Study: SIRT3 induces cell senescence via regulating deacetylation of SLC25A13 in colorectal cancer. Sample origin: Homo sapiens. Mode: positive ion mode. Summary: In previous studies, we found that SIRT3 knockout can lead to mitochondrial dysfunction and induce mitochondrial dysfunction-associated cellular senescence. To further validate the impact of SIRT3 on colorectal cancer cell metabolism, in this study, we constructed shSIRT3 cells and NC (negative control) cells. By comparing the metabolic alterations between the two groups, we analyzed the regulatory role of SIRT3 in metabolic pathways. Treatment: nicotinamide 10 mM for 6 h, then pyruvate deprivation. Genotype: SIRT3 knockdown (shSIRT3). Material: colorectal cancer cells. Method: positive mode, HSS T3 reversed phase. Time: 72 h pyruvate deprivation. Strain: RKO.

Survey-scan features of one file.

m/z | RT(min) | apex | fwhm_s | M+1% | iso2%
604.5682 | 1.30 | 8.6e5 | 3 | - | -
784.4348 | 1.30 | 7.2e5 | 3 | - | -
221.9869 | 1.32 | 5.1e6 | 3 | - | -
106.0498 | 1.32 | 4.6e6 | 3 | - | -
132.0650 | 1.32 | 4.5e6 | 4 | - | -
338.0488 | 1.32 | 4.3e6 | 2 | - | -
143.9874 | 1.32 | 4.0e6 | 4 | - | -
180.0025 | 1.32 | 4.0e6 | 3 | - | -
339.9005 | 1.32 | 4.0e6 | 3 | - | -
341.9451 | 1.32 | 3.3e6 | 3 | - | -
289.9739 | 1.32 | 3.0e6 | 3 | - | -
134.0442 | 1.32 | 2.6e6 | 3 | - | -
76.0397 | 1.32 | 2.6e6 | 7 | - | -
293.0827 | 1.32 | 2.4e6 | 3 | - | -
281.9421 | 1.32 | 2.1e6 | 3 | - | -
133.0602 | 1.32 | 1.7e6 | 2 | - | -
230.0624 | 1.32 | 1.5e6 | 3 | - | -
178.0078 | 1.32 | 1.3e6 | 5 | - | -
363.9267 | 1.32 | 1.1e6 | 4 | - | -
263.0723 | 1.32 | 1.0e6 | 4 | - | -
283.9866 | 1.33 | 5.2e6 | 3 | - | -
271.9634 | 1.33 | 4.4e6 | 4 | - | -
383.1138 | 1.33 | 4.4e6 | 3 | - | -
152.0311 | 1.33 | 2.6e6 | 6 | - | -
261.0099 | 1.33 | 2.5e6 | 4 | - | -
205.0672 | 1.33 | 2.3e6 | 3 | - | -
186.0155 | 1.33 | 1.8e6 | 2 | - | -
318.9681 | 1.33 | 1.8e6 | 4 | - | -
329.9217 | 1.33 | 1.6e6 | 3 | - | -
291.0202 | 1.33 | 1.4e6 | 4 | - | -
131.0527 | 1.33 | 1.4e6 | 3 | - | -
251.9786 | 1.33 | 1.1e6 | 2 | - | -
399.9034 | 1.33 | 1.1e6 | 3 | - | -
287.9372 | 1.33 | 1.0e6 | 3 | - | -
331.9186 | 1.33 | 8.5e5 | 4 | - | -
263.0069 | 1.33 | 8.1e5 | 4 | - | -
449.8796 | 1.33 | 6.2e5 | 3 | - | -
333.9632 | 1.34 | 5.4e6 | 3 | - | -
323.0097 | 1.34 | 4.4e6 | 4 | - | -
289.9996 | 1.34 | 4.0e6 | 3 | - | -
399.1424 | 1.34 | 4.0e6 | 3 | - | -
249.9817 | 1.34 | 2.6e6 | 4 | - | -
207.9973 | 1.34 | 1.9e6 | 3 | - | -
269.0382 | 1.34 | 1.8e6 | 3 | - | -
391.9214 | 1.34 | 1.8e6 | 3 | - | -
453.9216 | 1.34 | 1.7e6 | 3 | - | -
403.9450 | 1.34 | 1.5e6 | 3 | - | -
191.0308 | 1.34 | 1.5e6 | 3 | - | -
380.9678 | 1.34 | 1.0e6 | 4 | - | -
247.0564 | 1.34 | 1.0e6 | 4 | - | -
573.8786 | 1.34 | 6.4e5 | 3 | - | -
233.0620 | 1.36 | 3.8e6 | 5 | - | -
382.8637 | 1.36 | 3.5e6 | 4 | - | -
176.9915 | 1.36 | 3.0e6 | 4 | - | -
158.9213 | 1.36 | 2.7e6 | 7 | - | -
240.9237 | 1.36 | 2.6e6 | 4 | - | -
155.0096 | 1.36 | 2.5e6 | 4 | - | -
324.0437 | 1.36 | 2.5e6 | 5 | - | -
278.8794 | 1.36 | 1.7e6 | 6 | - | -
219.0464 | 1.36 | 1.5e6 | 4 | - | -
112.9997 | 1.36 | 1.4e6 | 5 | - | -
404.8457 | 1.36 | 1.4e6 | 4 | - | -
198.9733 | 1.36 | 1.3e6 | 4 | - | -
346.0256 | 1.36 | 1.2e6 | 4 | - | -
188.0329 | 1.36 | 1.1e6 | 7 | - | -
116.9945 | 1.36 | 1.0e6 | 3 | - | -
302.0620 | 1.36 | 9.8e5 | 4 | - | -
344.8426 | 1.36 | 9.4e5 | 5 | - | -
189.1337 | 1.36 | 9.3e5 | 3 | - | -
313.0277 | 1.36 | 8.4e5 | 5 | - | -
104.1000 | 1.36 | 8.1e5 | 6 | - | -
261.0356 | 1.36 | 7.8e5 | 3 | - | -
221.1526 | 1.36 | 6.8e5 | 3 | - | -
496.7356 | 1.36 | 5.9e5 | 5 | - | -
135.0646 | 1.36 | 5.7e5 | 4 | - | -
291.0669 | 1.36 | 5.4e5 | 4 | - | -
320.8637 | 1.37 | 3.6e6 | 6 | - | -
283.0174 | 1.37 | 3.3e6 | 7 | - | -
258.8640 | 1.37 | 3.0e6 | 9 | - | -
195.0019 | 1.37 | 2.7e6 | 8 | - | -
342.8456 | 1.37 | 2.6e6 | 5 | - | -
284.8872 | 1.37 | 2.2e6 | 6 | - | -
304.9992 | 1.37 | 1.6e6 | 6 | - | -
400.8039 | 1.37 | 1.1e6 | 4 | - | -
79.0545 | 1.37 | 9.6e5 | 9 | - | -
107.0491 | 1.37 | 9.5e5 | 8 | - | -
100.9884 | 1.37 | 9.3e5 | 4 | - | -
336.8376 | 1.37 | 9.1e5 | 5 | - | -
402.8009 | 1.37 | 8.3e5 | 3 | - | -
274.8377 | 1.37 | 8.1e5 | 10 | - | -
378.8221 | 1.37 | 7.6e5 | 3 | - | -
436.7802 | 1.37 | 7.5e5 | 3 | - | -
460.7588 | 1.37 | 7.1e5 | 4 | - | -
458.7621 | 1.37 | 7.1e5 | 4 | - | -
279.1578 | 1.37 | 7.0e5 | 5 | - | -
438.7773 | 1.37 | 6.9e5 | 5 | - | -
249.0359 | 1.37 | 6.7e5 | 3 | - | -
82.0654 | 1.37 | 5.7e5 | 8 | - | -
498.7797 | 1.37 | 5.7e5 | 3 | - | -
91.0391 | 1.37 | 5.6e5 | 4 | - | -
516.7207 | 1.37 | 5.5e5 | 5 | - | -
146.0523 | 1.37 | 5.4e5 | 6 | - | -
131.0334 | 1.37 | 4.2e5 | 4 | - | -
336.9415 | 1.37 | 4.0e5 | 3 | - | -
76.0478 | 1.37 | 3.7e5 | 8 | - | -
189.0151 | 1.39 | 2.9e6 | 3 | - | -
253.0070 | 1.39 | 2.4e6 | 6 | - | -
316.8222 | 1.39 | 2.3e6 | 11 | - | -
190.9707 | 1.39 | 2.3e6 | 5 | - | -
260.8610 | 1.39 | 2.2e6 | 8 | - | -
200.9058 | 1.39 | 1.6e6 | 8 | - | -
212.9525 | 1.39 | 1.6e6 | 3 | - | -
168.9889 | 1.39 | 1.5e6 | 3 | - | -
87.0805 | 1.39 | 1.5e6 | 7 | - | -
216.9837 | 1.39 | 1.5e6 | 6 | - | -
376.7775 | 1.39 | 1.1e6 | 11 | - | -
322.8607 | 1.39 | 1.1e6 | 4 | - | -
274.9887 | 1.39 | 8.7e5 | 10 | - | -
374.7805 | 1.39 | 8.5e5 | 3 | - | -
518.7179 | 1.39 | 7.3e5 | 3 | - | -
116.1149 | 1.39 | 7.3e5 | 4 | - | -
103.0753 | 1.39 | 7.2e5 | 7 | - | -
332.0722 | 1.39 | 6.9e5 | 7 | - | -
432.7386 | 1.39 | 6.8e5 | 9 | - | -
436.7329 | 1.39 | 6.7e5 | 10 | - | -
83.0494 | 1.39 | 6.5e5 | 4 | - | -
256.9784 | 1.39 | 6.4e5 | 3 | - | -
358.8194 | 1.39 | 6.2e5 | 3 | - | -
276.8349 | 1.39 | 6.0e5 | 5 | - | -
334.7931 | 1.39 | 5.6e5 | 9 | - | -
170.0804 | 1.39 | 5.4e5 | 4 | - | -
482.7408 | 1.39 | 5.1e5 | 3 | - | -
262.1021 | 1.39 | 4.8e5 | 4 | - | -
270.8897 | 1.39 | 4.0e5 | 3 | - | -
116.1068 | 1.39 | 3.9e5 | 4 | - | -
234.0238 | 1.39 | 3.9e5 | 5 | - | -
196.8769 | 1.39 | 3.7e5 | 4 | - | -
260.0517 | 1.40 | 3.1e6 | 5 | - | -
143.0331 | 1.40 | 1.8e6 | 9 | - | -
222.0338 | 1.40 | 1.7e6 | 4 | - | -
365.1030 | 1.40 | 1.6e6 | 6 | - | -
126.0545 | 1.40 | 1.4e6 | 7 | - | -
364.0359 | 1.40 | 1.1e6 | 3 | - | -
80.0498 | 1.40 | 1.0e6 | 11 | - | -
83.0858 | 1.40 | 6.9e5 | 7 | - | -
369.3494 | 1.40 | 5.7e5 | 6 | - | -
180.0647 | 1.40 | 3.7e5 | 6 | - | -
354.0751 | 1.41 | 5.2e6 | 3 | - | -
252.1064 | 1.41 | 4.3e6 | 3 | - | -
93.0547 | 1.41 | 4.0e6 | 4 | - | -
222.0961 | 1.41 | 3.6e6 | 5 | - | -
274.0894 | 1.41 | 2.8e6 | 3 | - | -
302.0360 | 1.41 | 2.2e6 | 5 | - | -
234.0961 | 1.41 | 2.0e6 | 3 | - | -
280.1011 | 1.41 | 1.7e6 | 3 | - | -
86.0966 | 1.41 | 9.8e5 | 5 | - | -
237.0121 | 1.41 | 6.8e5 | 4 | - | -
346.0390 | 1.43 | 6.0e6 | 3 | - | -
83.0606 | 1.43 | 5.4e6 | 3 | - | -
244.0913 | 1.43 | 5.2e6 | 3 | - | -
242.1122 | 1.43 | 5.1e6 | 3 | - | -
138.0543 | 1.43 | 4.3e6 | 3 | - | -
348.0679 | 1.43 | 4.1e6 | 3 | - | -
266.0733 | 1.43 | 4.1e6 | 3 | - | -
170.0318 | 1.43 | 4.1e6 | 3 | - | -
282.1177 | 1.43 | 3.9e6 | 4 | - | -
162.0753 | 1.43 | 3.9e6 | 5 | - | -
157.0600 | 1.43 | 3.9e6 | 3 | - | -
176.0398 | 1.43 | 3.8e6 | 3 | - | -
186.0753 | 1.43 | 3.5e6 | 4 | - | -
200.0520 | 1.43 | 3.4e6 | 4 | - | -
192.0857 | 1.43 | 3.4e6 | 4 | - | -
266.1077 | 1.43 | 3.2e6 | 3 | - | -
188.1748 | 1.43 | 3.2e6 | 3 | - | -
205.0809 | 1.43 | 2.9e6 | 3 | - | -
144.0648 | 1.43 | 2.6e6 | 11 | - | -
257.0730 | 1.43 | 2.5e6 | 3 | - | -
232.2007 | 1.43 | 2.4e6 | 3 | - | -
128.0701 | 1.43 | 2.0e6 | 8 | - | -
304.0445 | 1.43 | 2.0e6 | 3 | - | -
150.9970 | 1.43 | 1.9e6 | 3 | - | -
200.1748 | 1.43 | 1.7e6 | 3 | - | -
81.0450 | 1.43 | 1.6e6 | 5 | - | -
246.1072 | 1.43 | 1.5e6 | 4 | - | -
96.0445 | 1.43 | 1.5e6 | 13 | - | -
133.0590 | 1.43 | 1.5e6 | 3 | - | -
368.0212 | 1.43 | 1.4e6 | 3 | - | -
260.1955 | 1.43 | 1.4e6 | 4 | - | -
245.0755 | 1.43 | 1.4e6 | 4 | - | -
146.0804 | 1.43 | 1.4e6 | 5 | - | -
176.0908 | 1.43 | 1.1e6 | 3 | - | -
174.0753 | 1.43 | 8.5e5 | 4 | - | -
159.0626 | 1.43 | 7.8e5 | 4 | - | -
142.0493 | 1.43 | 7.7e5 | 5 | - | -
184.0571 | 1.43 | 6.7e5 | 4 | - | -
234.9967 | 1.43 | 6.4e5 | 6 | - | -
172.0959 | 1.43 | 5.9e5 | 3 | - | -
160.1324 | 1.44 | 4.1e6 | 3 | - | -
217.0672 | 1.44 | 3.7e6 | 3 | - | -
104.0706 | 1.44 | 2.7e6 | 9 | - | -
